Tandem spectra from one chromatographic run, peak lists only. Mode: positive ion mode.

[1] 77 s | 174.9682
116.9748 391
151.0382 497
156.9573 352
156.9751 357
157.1502 237
158.0066 999

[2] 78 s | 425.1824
219.0455 608
273.8471 536
279.0565 565
285.0782 405
287.0603 420
291.0922 963
344.8937 999
368.8639 413
391.9666 586
415.4603 362

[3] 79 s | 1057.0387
136.0728 102
136.0917 73
510.0841 86
640.8551 104
706.8462 50
923.0104 72
931.0057 52
943.9998 999
945.0013 232
947.0543 54

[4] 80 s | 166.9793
84.9577 999
120.0790 560
130.9650 614
138.9899 427
143.9936 421
148.9739 343
148.9948 361
149.1388 108
151.0948 518

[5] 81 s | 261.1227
209.0693 999
213.1281 366
214.0911 769
216.0496 165
217.0694 352
244.1137 654

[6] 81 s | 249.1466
136.0489 210
136.0700 999
154.0821 176
161.0171 219
192.9701 80
221.0386 187
222.9607 279
223.1216 47

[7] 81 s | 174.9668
116.9768 310
130.0348 417
134.9923 233
138.9619 999
156.9614 897
158.0042 383

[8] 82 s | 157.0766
102.9685 888
132.0402 999

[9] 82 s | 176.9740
101.9486 170
106.9933 639
125.0066 257
133.9759 217
136.0706 250
136.0986 170
141.9594 245
157.9988 277
159.9647 220
176.9761 999

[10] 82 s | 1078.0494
95.1250 119
157.0806 999
157.1090 80
158.0842 65
159.0601 108
847.6807 67
891.7466 82
922.0153 115
922.9908 109
1013.5139 85

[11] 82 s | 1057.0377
136.0717 328
943.7501 43
943.9876 999
945.0055 201
946.0247 46
984.6545 54
1001.1281 46

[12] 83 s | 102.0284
79.0163 273
84.9603 357
88.0240 999
91.0217 300

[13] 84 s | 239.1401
89.0521 162
108.0492 220
133.0855 999
133.8420 77
170.9402 222
176.8884 116
193.0512 168
195.1191 215

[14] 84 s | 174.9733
116.0686 157
124.9990 183
134.9378 117
156.9618 462
173.0819 124
174.9769 999

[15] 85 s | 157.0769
128.4770 163
142.9858 999

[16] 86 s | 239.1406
133.0834 999
151.0949 527
163.0776 549
170.9583 304
176.8985 624

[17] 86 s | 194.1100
122.8339 52
139.0018 205
174.9735 762
175.9683 257
176.9772 999
177.0160 165
188.9690 69

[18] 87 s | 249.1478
133.0830 165
136.0704 999
136.9209 112
154.0802 146
172.0835 121
179.0531 157
209.0075 172
220.8987 159

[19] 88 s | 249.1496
136.0736 999
154.0811 98
182.1152 318
184.9850 174
194.9462 152
203.0287 164
203.9382 73
212.9183 166
214.9310 230
230.0470 125

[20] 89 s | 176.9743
113.9707 944
125.0117 142
140.0039 527
142.0182 574
148.0300 275
158.0000 999
158.9672 488
159.9880 527

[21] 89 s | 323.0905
207.0551 239
220.1004 120
251.0689 160
252.0838 142
277.0958 999
284.1740 170
295.1125 303
296.1102 120
299.1213 165
299.8832 147

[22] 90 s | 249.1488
136.0710 999
147.0549 242
147.1245 242
154.0817 782
210.1438 248
221.9277 259
230.0358 270
230.1211 262
231.9364 267
232.9699 259

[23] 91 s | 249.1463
101.0577 136
136.0732 999
137.0791 162
154.0856 153
167.0447 124
199.9271 203
214.9091 81

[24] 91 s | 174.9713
115.1228 343
144.9645 999
148.0435 937
154.0844 947
156.9728 905
158.0853 645
158.9617 864

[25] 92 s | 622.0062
254.9188 596
267.9490 507
267.9985 424
269.9344 429
290.9778 408
291.9545 439
393.9680 999
481.8280 471
506.8188 418
539.9942 842

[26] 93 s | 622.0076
248.9815 541
267.9341 558
274.9356 592
329.9557 424
371.9012 419
390.8101 463
415.9800 580
477.9811 620
478.0153 480
539.9968 999

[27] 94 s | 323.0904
101.0574 227
120.0834 188
183.0415 185
207.0512 497
209.0500 262
215.0668 196
277.0971 999
281.0419 199
281.9084 185
310.9022 196

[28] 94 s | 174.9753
124.9672 999
125.0048 708
133.0052 766
156.9708 970
163.0891 853

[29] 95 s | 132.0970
86.0939 337
113.9613 321
132.1001 999

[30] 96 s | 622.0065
297.1374 284
331.9451 295
351.9651 295
352.9467 309
440.8018 271
475.9791 305
488.3286 385
539.9996 999
550.2576 271
600.7075 312

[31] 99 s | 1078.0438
157.0480 59
157.0832 999
158.0855 98
158.1154 126
542.8613 55
866.5236 55
901.7856 71
909.7279 59
922.0112 131
923.0456 81

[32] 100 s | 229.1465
95.0835 637
116.0691 999
184.0962 255
193.9821 333
229.1504 826

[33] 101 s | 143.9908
84.9570 695
93.1129 66
97.9611 549
97.9898 278
98.9979 373
115.9646 289
124.9548 198
126.9961 263
133.9800 999
143.9930 556

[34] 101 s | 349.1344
115.0700 747
176.0979 957
179.0850 757
193.0807 873
229.1048 947
255.8461 873
269.0976 536
306.8671 999
347.1708 642
347.2218 978

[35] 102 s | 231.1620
95.0859 389
185.1449 999
207.1131 250
213.9209 818

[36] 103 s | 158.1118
95.0897 164
123.0776 999
139.0494 923
139.9591 619
140.9443 455
141.0892 672

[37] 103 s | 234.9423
174.9842 634
175.9368 999
189.0574 495
224.1486 260

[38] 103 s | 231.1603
93.0674 610
96.0897 532
177.0799 564
184.0938 350
189.9438 467
204.9364 460
211.9872 999
213.1535 538
213.9049 571
214.9850 584

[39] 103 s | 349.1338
121.8744 726
151.0943 621
196.1244 694
269.1140 884
289.0845 957
290.8935 999
301.0237 841
314.8886 831
331.9836 810
340.9071 757

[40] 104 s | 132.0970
113.9614 999
117.3918 83

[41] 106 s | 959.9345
414.9371 807
522.3361 636
559.2314 484
667.4285 787
766.8068 616
767.7004 676
772.5563 606
940.9568 767
944.0104 525
958.0073 999

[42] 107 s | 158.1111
95.0781 188
123.0787 402
137.0110 263
139.0504 443
141.0950 392
145.0165 339
148.0524 200
152.9505 198
158.1146 999

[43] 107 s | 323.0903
163.0306 53
166.0867 44
207.0543 199
209.0765 45
233.0724 224
235.0694 52
251.0744 248
277.0952 999
278.0966 125
295.1061 160

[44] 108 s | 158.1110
95.0829 147
97.0655 123
123.0791 387
124.9520 104
133.9738 224
139.0490 999
148.0555 662

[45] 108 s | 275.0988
101.9921 645
116.0730 999
190.1076 508
198.9206 435
202.0868 588
226.0270 395
234.0701 886
255.9074 628
265.9361 774
273.1159 500

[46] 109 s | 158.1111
86.0624 235
91.0496 163
95.0835 999
97.9686 191
115.9687 232
123.0822 195
126.0456 191
135.0482 404
139.0504 606
148.0555 219

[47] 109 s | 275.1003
210.0985 950
212.9148 593
213.0209 650
217.1063 999
230.9303 836
234.9498 609
246.0857 999
250.9653 560
272.9572 861
273.1656 568

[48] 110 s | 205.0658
115.0697 425
140.1048 361
162.9979 376
172.9656 604
180.0266 401
181.0061 356
185.9752 376
187.9620 317
188.0682 999
188.9980 307

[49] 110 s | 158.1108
95.0843 716
95.8868 175
113.0588 421
115.9650 650
120.9814 163
138.9855 379
139.0520 999
141.9589 518
148.0567 439

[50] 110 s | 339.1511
141.0526 434
156.0876 340
164.9232 222
171.0612 239
171.1102 230
215.0963 831
280.1562 204
291.0763 352
321.1461 260
337.1042 999

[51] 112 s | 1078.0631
157.0458 302
157.0821 999
158.0845 209
158.1123 126
267.1234 146
693.1627 233
889.2993 123
899.5995 104
922.0084 659
923.0174 205

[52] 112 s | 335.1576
139.0403 708
145.0601 716
243.0930 999
285.9363 541
314.7010 591
319.1601 608
328.9273 857
333.0574 991
333.1490 716
333.2081 824

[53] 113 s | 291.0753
123.0435 999
137.0585 207
139.0386 688
147.0427 308
161.0593 194
165.0520 425
200.1265 166
205.0701 202
207.0609 164
221.9248 203

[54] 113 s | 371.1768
107.0676 802
151.0938 999
171.0698 662
215.0925 585
217.1095 709
259.1137 594
303.1372 500
321.3788 500
339.1653 901
345.9107 512

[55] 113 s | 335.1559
139.0393 808
214.9475 764
233.2798 330
234.0770 530
261.8492 608
262.0680 721
263.0679 512
316.8887 999
316.9689 443
332.9179 391

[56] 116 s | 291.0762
110.9771 85
123.0445 467
139.0368 999
140.0450 77
151.0258 82
165.0544 494
169.0507 84
176.0560 98
205.1216 93
281.9756 79

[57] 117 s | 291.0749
123.0430 410
139.0381 999
139.0729 87
140.0400 133
147.0449 127
159.0471 74
165.0555 333
179.0655 71
205.1014 120
273.0706 129

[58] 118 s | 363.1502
227.0182 357
230.9427 397
233.0506 345
233.0716 313
291.0826 305
303.1389 999
304.1480 253
304.9893 313
335.0607 289
361.1858 349

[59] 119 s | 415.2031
89.0578 383
175.0925 199
185.0847 445
215.0948 999
229.1077 307
239.1455 190
247.1146 211
259.1217 311
383.1883 640
384.2077 203

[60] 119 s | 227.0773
104.0298 589
139.0394 452
156.8806 515
167.0731 547
169.1218 520
174.0484 778
179.0249 468
205.0694 999
209.1451 568
209.9492 731

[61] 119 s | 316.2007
86.0942 307
149.0609 270
198.1349 341
199.1730 300
203.1331 283
216.1191 999
240.0492 425
297.0235 567
297.2808 351
314.2020 311

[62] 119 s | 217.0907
129.0679 413
144.0770 497
175.0112 894
181.8983 304
183.1004 999
189.9901 114
193.0177 105
200.0721 375

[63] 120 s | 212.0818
84.9672 693
120.0746 376
140.9497 534
165.0155 198
192.0380 999
193.0020 722
193.1207 811
199.0698 702

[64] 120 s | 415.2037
125.0585 95
133.0865 219
141.0557 88
151.0971 181
215.0905 999
229.1084 117
259.1143 396
383.1892 376
384.1888 166
413.2753 135

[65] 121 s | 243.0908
86.0922 504
123.1247 428
160.0602 378
166.0601 531
167.9245 401
190.0695 999
201.1261 482
207.1397 513
225.1281 401
234.0928 522

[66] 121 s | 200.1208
95.0859 133
112.1103 245
154.1233 999
155.1261 129
183.1207 57

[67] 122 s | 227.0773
119.0335 500
151.0396 999
159.0495 614
160.0634 528
169.0639 991
183.0321 925
189.0394 561
205.0751 823
214.0802 696
218.0885 631

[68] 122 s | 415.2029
151.0923 200
153.0537 269
171.0621 333
185.0804 353
215.0906 999
217.1048 165
229.1068 180
259.1166 599
260.1194 260
383.1941 383

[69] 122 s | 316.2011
116.0682 572
158.1113 486
185.0965 677
210.0289 539
227.8920 552
238.8772 546
261.0693 546
296.0576 684
298.2070 999
306.8023 512

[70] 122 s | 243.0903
102.0931 893
119.0033 609
138.0433 475
139.1128 452
153.0496 458
160.0531 553
179.0736 452
189.0393 999
221.0858 670
233.0667 581

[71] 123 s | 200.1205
95.0842 198
112.1115 164
154.1219 999
155.1244 63

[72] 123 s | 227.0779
123.0452 818
147.0486 404
159.0493 392
183.0336 999
189.0620 361
192.0284 330
197.0195 587
205.0745 607
211.0720 638
215.0207 485

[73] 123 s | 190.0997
101.0594 66
116.1068 41
133.0829 47
144.1008 999
145.1026 95
162.0022 122
172.1131 112

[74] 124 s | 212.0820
143.9945 999
160.9881 621
162.0203 675
174.9297 351
183.0592 783
192.9798 405
194.9512 439
199.0724 304
201.1749 445

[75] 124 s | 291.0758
123.0437 516
139.0383 999
140.0421 90
147.0437 113
161.0593 80
165.0557 270
166.0591 55
179.0683 64
207.0634 134
273.0709 50

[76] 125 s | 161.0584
108.0347 212
113.9611 146
116.0283 128
117.0383 396
125.9854 261
126.0500 238
137.0167 191
139.0506 999
143.9955 591
148.0557 467

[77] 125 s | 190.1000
84.9576 546
99.0423 159
118.0897 276
127.0495 191
130.1228 169
144.1015 999
161.0654 169
162.0086 185
167.9799 163
172.0943 290

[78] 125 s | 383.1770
97.0297 287
125.0633 301
153.0538 453
171.0612 561
185.0825 241
197.0775 272
215.0902 999
229.1109 370
259.1111 460
277.1237 262

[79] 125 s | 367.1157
161.0643 53
189.0433 169
207.0522 98
227.0879 93
233.0661 164
251.0875 140
277.0932 165
295.1077 57
321.1230 999
322.1250 152

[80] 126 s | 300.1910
89.0588 51
133.0854 125
177.1102 70
283.1745 999
284.1777 113

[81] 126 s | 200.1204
95.0845 121
112.1110 165
154.1218 999
155.1246 124

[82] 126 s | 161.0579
117.0342 122
125.9842 138
126.0388 120
135.0466 157
139.0508 999
143.0694 197
143.1099 122
143.9955 120
148.0595 106
153.0195 103

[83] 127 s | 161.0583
84.9683 89
117.0338 77
119.0007 79
126.0421 410
127.0456 76
135.0474 69
139.0509 999
148.0567 112
155.1207 72

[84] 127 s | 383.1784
125.0571 312
129.0567 283
141.0552 999
151.0945 663
153.0526 838
171.0701 724
215.0901 764
233.0953 328
259.1187 785
290.9000 262

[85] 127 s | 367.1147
189.0419 52
207.0517 80
233.0666 66
251.0819 100
277.0930 95
321.1225 999
322.1279 143

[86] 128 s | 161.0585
102.9629 70
113.0366 89
126.0415 295
135.0493 99
139.0513 999
140.0570 104
141.9562 95
143.9959 428
145.0155 50
148.0544 83

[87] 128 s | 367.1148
189.0397 87
207.0524 53
227.0813 59
233.0685 85
251.0792 109
277.0944 256
321.1215 999
322.1261 147
365.1315 42

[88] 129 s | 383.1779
81.0344 275
97.0252 648
117.0527 400
153.0519 474
185.0831 403
203.0851 275
215.0900 300
259.1164 999
277.1269 482
347.1778 286

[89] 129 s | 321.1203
136.0762 101
180.1017 92
188.0779 104
200.1358 100
261.1255 160
263.1451 86
265.1177 100
280.0821 134
319.0754 103
319.1360 999

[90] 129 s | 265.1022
153.0454 637
160.0562 848
166.0580 509
166.0832 999
168.0544 911
175.0656 466
181.0587 791
212.0775 523
234.0939 513
243.1036 557

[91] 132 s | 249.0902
126.0409 316
145.0504 321
163.0252 400
182.0681 302
189.0404 447
207.0499 308
211.0682 361
227.0855 960
228.0878 289
233.0861 999

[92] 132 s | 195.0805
107.0529 105
129.9781 251
149.0154 254
153.1470 323
155.1836 193
158.9682 628
176.0182 243
176.9819 999

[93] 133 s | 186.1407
84.9581 102
93.0710 83
95.0837 999
96.0811 92
123.0818 327
124.0997 55
141.0904 119
153.0530 106
167.0681 93
169.1197 445

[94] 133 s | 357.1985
90.0632 283
133.0847 999
145.0862 914
177.1115 422
182.0137 242
189.1057 272
242.1621 246
254.0471 259
313.1940 279
355.1908 290

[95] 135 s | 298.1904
95.0850 937
104.0266 453
113.0630 418
147.8983 406
195.0652 314
214.0485 441
219.0142 387
226.0921 337
249.0979 999
252.1213 627

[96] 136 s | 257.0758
89.0572 579
159.0603 463
178.9987 999
202.9939 941
205.0163 630
240.0800 670
241.0723 680
249.0380 583
249.1013 514
253.9764 517

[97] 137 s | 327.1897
89.0590 424
133.0851 999
134.0885 65
177.1111 596
178.1137 47
221.1413 92
239.1484 146
283.1750 135

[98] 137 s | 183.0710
117.0382 66
118.9994 47
126.0431 78
129.9813 74
139.0520 195
141.9553 89
159.9693 258
161.0635 999
163.0264 110
177.9807 59

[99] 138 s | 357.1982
101.0574 607
133.0829 687
171.0958 537
183.0722 569
189.1095 999
239.1466 564
250.0147 548
251.1543 569
341.2252 521
353.0098 532

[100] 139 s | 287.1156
160.0567 999
163.0250 249
166.0679 281
173.0612 274
189.0414 338
197.0743 287
203.0851 255
233.0974 274
265.1032 249
268.1903 344

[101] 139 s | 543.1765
207.0551 85
257.0644 58
287.1263 102
303.0750 106
365.1165 72
400.2420 62
453.1634 98
496.0928 59
497.1894 999
498.1948 293

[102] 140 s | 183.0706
100.9934 153
125.0554 125
125.9807 130
133.9797 120
139.0508 302
148.0551 143
159.9652 459
161.0625 999
162.0025 184
162.0734 141

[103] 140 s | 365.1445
157.1374 134
165.0563 125
185.1301 114
187.1544 118
193.0123 126
259.1159 182
306.1645 190
315.9456 122
327.1919 127
363.1640 999

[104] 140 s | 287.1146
95.0849 455
138.0435 687
151.0504 964
160.0557 999
204.0487 505
205.0794 445
212.0782 430
233.0696 648
261.0273 490
265.1105 405

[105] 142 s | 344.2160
133.0836 247
170.1172 117
175.1164 108
195.1456 110
200.1002 105
203.0733 123
271.1121 114
277.0770 115
327.1995 999
336.9203 140

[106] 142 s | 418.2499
101.0572 56
133.0841 118
145.0851 47
401.2392 999
402.2384 137
403.2474 60

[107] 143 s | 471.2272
133.0844 254
153.0539 514
171.0649 259
185.0800 215
195.1203 241
215.0908 629
239.1496 264
259.1176 999
303.1439 854
347.1694 386

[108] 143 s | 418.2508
101.0579 42
133.0865 96
271.1061 62
401.2361 999
402.2413 212
418.2513 57

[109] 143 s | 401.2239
101.0563 347
133.0864 783
145.0843 822
177.1102 916
189.1130 837
201.1274 226
207.1217 226
271.1097 999
313.1938 230
357.2114 275

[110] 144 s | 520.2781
133.0848 114
153.0536 174
215.0904 157
259.1171 436
271.1112 999
303.1433 569
347.1687 478
348.1717 112
471.2430 643
472.2469 159

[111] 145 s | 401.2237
89.0578 212
133.0835 999
136.0788 234
145.0856 267
177.1102 867
195.1236 500
207.1179 279
255.0985 236
359.1898 232
399.4434 265

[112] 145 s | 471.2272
133.0850 310
153.0508 443
171.0641 268
195.1246 330
215.0901 472
259.1181 999
271.1090 207
303.1432 764
304.1474 204
347.1677 650

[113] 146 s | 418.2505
101.0646 83
112.0734 78
127.0489 77
133.0840 77
134.0865 85
195.1212 79
239.1517 107
271.1141 95
401.2407 999
402.2361 160

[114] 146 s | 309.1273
167.0617 782
171.0741 675
175.0585 754
195.1191 509
203.0782 574
207.0506 800
251.0838 541
256.1032 999
278.1155 546
287.1219 481

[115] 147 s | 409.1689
123.0807 145
226.1503 152
268.0824 232
271.1155 462
277.0909 144
290.0978 180
305.9148 194
365.2401 246
394.2392 222
407.1865 999

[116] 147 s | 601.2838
271.1096 538
285.1069 347
317.0881 320
384.2147 338
537.3002 376
541.2205 999
542.7380 394
554.2344 350
557.1879 367
599.2932 899

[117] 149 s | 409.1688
146.0319 265
151.0105 211
169.0956 200
217.1059 177
231.0650 172
271.1082 386
293.1208 278
349.2263 175
399.7016 192
407.1872 999

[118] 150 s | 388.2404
87.0470 66
89.0612 116
111.0832 64
123.0431 69
177.1133 121
293.1240 99
365.6589 66
371.2285 999
372.2386 95
379.9030 66

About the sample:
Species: Homo sapiens
MS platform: maXis
Study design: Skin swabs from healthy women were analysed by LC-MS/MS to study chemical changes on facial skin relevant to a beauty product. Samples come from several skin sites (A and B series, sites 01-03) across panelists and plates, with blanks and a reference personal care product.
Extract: ethanol-water 1:1
Material: facial skin swab
Method: C18 reverse phase, ESI positive, maXis
Clinical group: healthy
Title: Shiseido skin samples
Keywords: skin, beauty products
